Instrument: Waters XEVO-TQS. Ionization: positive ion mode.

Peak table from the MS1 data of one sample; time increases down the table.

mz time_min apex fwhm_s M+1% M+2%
161.159 5.71 2.6e6 9 - -
144.124 5.73 4.1e6 126 - -
140.794 5.73 3.8e6 123 - -
278.666 5.73 3.7e6 40 - -
112.232 5.73 3.6e6 45 - -
185.238 5.73 3.0e6 11 - -
73.613 5.73 2.9e6 8 - -
144.509 5.73 2.5e6 9 - -
185.302 5.73 2.5e6 12 - -
126.193 5.73 2.4e6 15 - -
161.351 5.73 2.3e6 6 - -
181.651 5.73 2.2e6 11 - -
112.424 5.73 2.1e6 7 - -
204.001 5.75 3.8e6 33 - -
144.637 5.75 3.1e6 27 - -
97.566 5.75 2.9e6 16 - -
145.085 5.75 2.8e6 17 - -
144.829 5.75 2.8e6 11 - -
141.563 5.75 2.8e6 11 - -
121.646 5.75 2.7e6 12 - -
96.925 5.75 2.3e6 6 - -
182.548 5.76 3.5e6 23 - -
116.138 5.76 3.1e6 10 - -
143.356 5.76 2.9e6 8 - -
85.333 5.76 2.0e6 8 - -
187.735 5.78 4.5e6 43 - -
165.642 5.78 4.1e6 41 - -
279.242 5.78 4.0e6 61 - -
144.188 5.78 3.7e6 41 - -
56.257 5.78 3.6e6 16 - -
182.612 5.78 3.5e6 22 - -
142.267 5.78 3.2e6 15 - -
85.269 5.78 3.0e6 11 - -
166.602 5.78 2.9e6 21 - -
216.680 5.78 2.4e6 7 - -
143.804 5.80 4.4e6 34 - -
219.049 5.80 3.5e6 5 - -
204.449 5.80 3.5e6 15 - -
185.046 5.80 3.4e6 22 - -
177.041 5.80 3.0e6 38 - -
219.305 5.80 2.8e6 9 - -
149.120 5.80 2.7e6 9 - -
141.307 5.80 2.6e6 6 - -
216.808 5.80 2.4e6 7 - -
183.509 5.80 2.2e6 7 - -
127.602 5.81 3.8e6 13 - -
195.228 5.81 2.4e6 10 - -
167.307 5.83 4.8e6 78 - -
167.371 5.83 3.2e6 19 - -
144.381 5.83 3.1e6 15 - -
144.445 5.83 2.9e6 8 - -
145.021 5.83 2.9e6 7 - -
126.065 5.83 2.4e6 8 - -
85.013 5.83 2.3e6 10 - -
187.671 5.85 5.5e6 32 - -
157.317 5.85 4.3e6 80 - -
161.223 5.85 3.7e6 16 - -
184.597 5.85 3.4e6 15 - -
160.839 5.85 3.2e6 44 - -
194.971 5.85 2.8e6 8 - -
73.677 5.85 2.5e6 13 - -
141.243 5.85 2.4e6 8 - -
97.694 5.87 4.2e6 200 - -
74.062 5.87 3.1e6 8 - -
278.794 5.88 4.6e6 131 - -
344.811 5.88 3.8e6 11 - -
115.690 5.88 3.7e6 31 - -
219.177 5.88 3.3e6 23 - -
144.893 5.88 3.1e6 26 - -
326.690 5.90 5.9e6 7 - -
345.131 5.90 4.3e6 7 - -
116.138 5.90 3.4e6 39 - -
345.323 5.90 3.2e6 8 - -
176.785 5.90 2.7e6 9 - -
283.468 5.90 2.3e6 8 - -
348.781 5.92 5.9e6 8 - -
349.485 5.92 5.7e6 5 - -
345.259 5.92 5.5e6 8 - -
348.653 5.92 5.4e6 8 - -
327.715 5.92 4.7e6 7 - -
349.549 5.92 4.4e6 8 - -
344.939 5.92 3.8e6 5 - -
345.451 5.92 3.5e6 7 - -
345.195 5.92 3.4e6 8 - -
73.741 5.92 3.0e6 8 - -
187.799 5.93 5.7e6 24 - -
345.387 5.93 4.2e6 8 - -
161.159 5.93 3.5e6 8 - -
344.875 5.93 3.4e6 11 - -
97.118 5.93 3.2e6 6 - -
140.538 5.93 2.9e6 12 - -
84.885 5.93 2.6e6 10 - -
96.797 5.93 2.5e6 16 - -
96.861 5.93 2.2e6 12 - -
188.440 5.95 5.9e6 29 - -
187.863 5.95 5.5e6 32 - -
188.504 5.95 5.4e6 28 - -
56.129 5.95 5.0e6 44 - -
172.686 5.95 3.5e6 52 - -
73.934 5.95 3.1e6 10 - -
